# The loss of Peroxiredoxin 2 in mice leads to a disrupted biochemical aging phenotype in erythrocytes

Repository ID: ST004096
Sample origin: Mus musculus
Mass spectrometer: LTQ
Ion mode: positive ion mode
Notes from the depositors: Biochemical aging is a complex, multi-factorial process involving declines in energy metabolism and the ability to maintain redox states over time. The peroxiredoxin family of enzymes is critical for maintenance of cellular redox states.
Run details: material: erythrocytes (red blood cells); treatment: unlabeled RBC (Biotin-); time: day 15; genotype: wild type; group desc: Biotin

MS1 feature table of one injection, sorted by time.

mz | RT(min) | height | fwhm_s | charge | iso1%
429.6 | 2.61 | 9.7e3 | 2 | - | -
605.9 | 2.62 | 6.7e4 | 2 | 1 | 45
244.0 | 2.62 | 5.9e4 | 2 | - | -
574.1 | 2.62 | 5.8e4 | 2 | 1 | 35
384.1 | 2.62 | 5.7e4 | 2 | - | -
640.6 | 2.62 | 4.7e4 | 2 | 1 | 29
609.0 | 2.62 | 2.8e4 | 3 | - | -
590.1 | 2.62 | 2.7e4 | 2 | - | -
407.2 | 2.62 | 2.7e4 | 2 | - | -
614.9 | 2.62 | 2.3e4 | 2 | - | -
423.2 | 2.62 | 2.2e4 | 3 | 1 | 41
568.9 | 2.62 | 2.1e4 | 1 | - | -
600.9 | 2.62 | 1.9e4 | 2 | 1 | 36
588.9 | 2.62 | 1.6e4 | 2 | - | -
623.9 | 2.62 | 1.3e4 | 2 | - | -
428.2 | 2.62 | 1.3e4 | 4 | - | -
298.0 | 2.62 | 1.1e4 | 4 | - | -
452.2 | 2.62 | 1.1e4 | 2 | - | -
245.0 | 2.63 | 5.3e4 | 3 | - | -
223.1 | 2.63 | 5.0e4 | 3 | - | -
315.7 | 2.63 | 3.8e4 | 3 | 1 | 24
422.2 | 2.63 | 3.4e4 | 1 | - | -
216.1 | 2.63 | 3.1e4 | 3 | - | -
319.0 | 2.63 | 2.8e4 | 4 | 1 | 35
431.1 | 2.63 | 2.1e4 | 2 | 1 | 29
413.1 | 2.63 | 2.0e4 | 1 | 1 | 25
243.3 | 2.63 | 1.9e4 | 2 | - | -
596.1 | 2.63 | 1.6e4 | 2 | - | -
502.7 | 2.63 | 1.5e4 | 2 | - | -
330.9 | 2.63 | 1.2e4 | 3 | - | -
617.0 | 2.63 | 1.2e4 | 2 | - | -
428.9 | 2.63 | 1.2e4 | 4 | - | -
442.2 | 2.63 | 1.1e4 | 5 | 1 | 42
420.3 | 2.63 | 1.1e4 | 3 | - | -
757.6 | 2.63 | 1.0e4 | 2 | - | -
366.0 | 2.63 | 1.0e4 | 3 | - | -
606.0 | 2.63 | 4.9e4 | 3 | 1 | 63
206.1 | 2.63 | 3.9e4 | 3 | - | -
302.0 | 2.63 | 2.8e4 | 3 | - | -
433.2 | 2.63 | 2.4e4 | 3 | 1 | 33
